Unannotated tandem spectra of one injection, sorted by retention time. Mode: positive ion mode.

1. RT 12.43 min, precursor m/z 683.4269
683.4317:999 681.4424:163 226.9504:93 294.9438:84 229.9671:80 481.0331:80 510.5770:79 520.5964:75 681.3574:71 327.3521:70 258.7498:63 530.8416:63 155.0624:61 362.9172:61 613.3356:61 198.9651:59 307.0568:59 341.0066:59 158.9624:58 363.9283:57 679.3862:57 391.1775:55 680.7344:55 194.1350:54 613.3802:54 175.0892:53 216.9164:53 593.2158:53 150.1232:52 243.1196:52 652.9059:52 111.1161:50 604.5500:50 320.8737:49 619.4493:49 628.5928:49

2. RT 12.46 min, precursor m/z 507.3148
507.3179:999 256.2619:967 437.2371:580 284.2928:467 258.2721:322 282.3110:298 492.5425:274 254.2858:245 505.2962:245 504.5106:214 340.3547:208 286.3061:195 226.9549:187 439.2427:182 109.1006:161 97.0971:153 142.1571:145 210.1137:145 356.9562:145 170.0923:137 257.2705:137 270.3156:134 85.0424:129 232.9782:129 283.3188:127 227.2614:124 116.1090:121 129.9872:121 256.2997:119 313.3241:119 380.4212:119 436.2842:119 184.1661:116 423.9915:116 493.5365:116 180.1742:113

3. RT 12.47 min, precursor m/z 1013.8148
510.5576:999 508.5426:808 509.5413:219 502.4991:212 362.9179:172 226.9482:169 401.9355:144 158.9614:142 270.9735:124 859.8403:116 511.5622:114 420.8948:112 947.6003:107 294.9480:103 339.9962:101 530.5262:101 877.8332:101 228.2285:88 265.9565:88 469.9375:88 532.5298:88 427.9104:86 938.8921:86 1010.8977:84 873.8457:82 567.9332:81 605.8938:81 896.7639:81 268.9655:79 498.9094:79 502.1964:79 668.9875:79 727.4796:79 959.7545:79 409.1685:77 486.9608:77

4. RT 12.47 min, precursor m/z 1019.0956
510.5570:999 508.5447:663 511.5636:541 509.5423:390 430.9039:195 362.9279:164 542.9282:135 265.9643:128 363.9165:128 226.9449:124 676.8613:114 747.6794:108 352.8953:106 355.3373:104 270.9764:100 477.1769:100 158.9593:99 405.9179:99 480.5306:99 564.1071:97 357.1442:95 470.3321:93 499.9064:93 495.8207:91 536.6163:91 436.1595:89 506.2859:89 508.6156:89 284.8821:87 285.2954:87 511.4195:87 949.6197:87 447.8948:85 469.9234:85 545.1891:85 813.9028:85

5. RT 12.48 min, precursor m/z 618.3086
315.0569:999 521.2230:906 577.2823:646 523.2186:637 333.0664:621 317.0526:362 578.2840:306 316.0609:295 522.2260:183 580.2865:149 335.0638:148 579.2828:132 524.2287:126 334.0685:117 336.0645:111 237.1006:98 301.0202:98 430.9159:90 283.0002:89 108.0799:87 191.1414:82 318.0519:80 175.9564:79 616.3804:79 564.2504:77 481.9010:76 183.0628:72 481.3113:72 553.3704:72 108.0986:70 594.7424:70 362.9351:69 158.9638:67 348.2626:67 616.4149:67 211.0927:65

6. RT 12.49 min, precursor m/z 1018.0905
510.5585:999 508.5452:576 511.5612:338 226.9490:253 512.5635:200 430.9053:153 265.9496:136 509.5437:111 667.1296:111 480.5189:102 245.1030:96 538.5901:94 334.6878:93 695.9927:93 388.8495:91 691.2016:89 746.7264:89 451.2812:83 469.9234:83 566.8658:81 566.9132:79 580.1115:79 681.8667:79 281.9331:77 306.8922:76 466.5297:76 482.5304:76 538.8911:76 550.7515:76 753.3984:76 294.9397:74 372.9627:74 466.5665:74 787.8461:74 270.9744:72 369.8901:72

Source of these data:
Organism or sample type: Cyanobacteria
Acquired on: maXis
Preparation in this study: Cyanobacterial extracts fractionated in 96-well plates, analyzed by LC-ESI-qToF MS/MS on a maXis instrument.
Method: LC-ESI-qToF MS/MS, maXis
Dataset: Cyanobacteria
MassIVE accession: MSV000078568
